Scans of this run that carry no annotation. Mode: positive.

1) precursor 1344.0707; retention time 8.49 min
strong (>30%): 1344.0673
medium (5-30%): 812.3386 811.3308 639.2596 625.2518 539.2081 453.1698 381.1519 345.1503 255.1234 241.1069 173.0782 169.0854 155.0705

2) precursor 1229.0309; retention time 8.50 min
strong (>30%): 1229.0314
medium (5-30%): 983.4177 825.3685 775.3068 640.2690 639.2576 625.2475 539.2009 485.2002 481.2008 453.1808 169.1244 156.0744 155.0709

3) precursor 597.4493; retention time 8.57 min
strong (>30%): 597.4498 595.4311
medium (5-30%): 579.4351 578.4133 577.4158 333.2030 318.2112 316.1973 257.1911 195.1014 175.1483 147.1203 117.0692 95.0830

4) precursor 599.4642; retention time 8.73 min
strong (>30%): 599.4610 597.4467
medium (5-30%): 583.4789 582.4609 581.4557 579.4426 318.2210 303.2220 302.2137 301.2151 259.1968 189.1290 131.0913 105.0676

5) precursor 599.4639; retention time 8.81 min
strong (>30%): 599.4605 597.4464
medium (5-30%): 581.4514 579.4368 457.3255 318.2161 219.1371
weak (<5%): 582.4536 580.4407 303.2338 301.2155 259.2058 205.1214 195.1003

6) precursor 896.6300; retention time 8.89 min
strong (>30%): 572.5258 554.5131
medium (5-30%): 587.2398 573.5261 555.5164 537.5009 536.5031 300.2906 293.1209 283.2784 282.2789 265.2505 264.2694 193.1264

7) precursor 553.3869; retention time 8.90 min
strong (>30%): 276.1689 275.1630 219.0998
medium (5-30%): 553.3877 277.1811 266.0804 264.1986 261.1502 259.1644 233.8793 189.0908 179.1800 163.0365
weak (<5%): 149.1319

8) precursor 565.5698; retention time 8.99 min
strong (>30%): 310.3114 282.2775
medium (5-30%): 328.3396 327.3401 311.3109 309.3247 299.3080 283.2863 281.2911 275.1995 266.1232 205.0244 149.1302 95.0875

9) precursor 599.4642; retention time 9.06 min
strong (>30%): 599.4656 597.4493
medium (5-30%): 593.4201 583.4651 561.5153 449.2587 406.3777 271.1492 203.1763 199.1464 195.1369 191.1409 159.1233 109.1074

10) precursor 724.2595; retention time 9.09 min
strong (>30%): 685.2319 684.2377 683.2330
medium (5-30%): 721.3722 703.3671 686.2318 683.3123 669.1982 667.1946 415.1037 360.0196 223.0593 197.0139 135.9731

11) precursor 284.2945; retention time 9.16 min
strong (>30%): 284.2927
medium (5-30%): 267.2865 266.2877 251.9097 246.9057 228.8942 220.8680 215.8883 194.8704 133.9750 121.1047 115.9626 99.0904 84.0828

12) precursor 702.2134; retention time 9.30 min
strong (>30%): 359.0285 355.0692 299.0611 223.0624
medium (5-30%): 429.0883 371.0987 360.0282 357.0648 356.0702 341.0193 300.0620 285.0102 225.0437 167.0559

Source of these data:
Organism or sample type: Mus musculus
MS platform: impact
Material: caecum tissue
Extract: methanol-water (1:1)
Method: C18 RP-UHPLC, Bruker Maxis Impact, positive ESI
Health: healthy
Project: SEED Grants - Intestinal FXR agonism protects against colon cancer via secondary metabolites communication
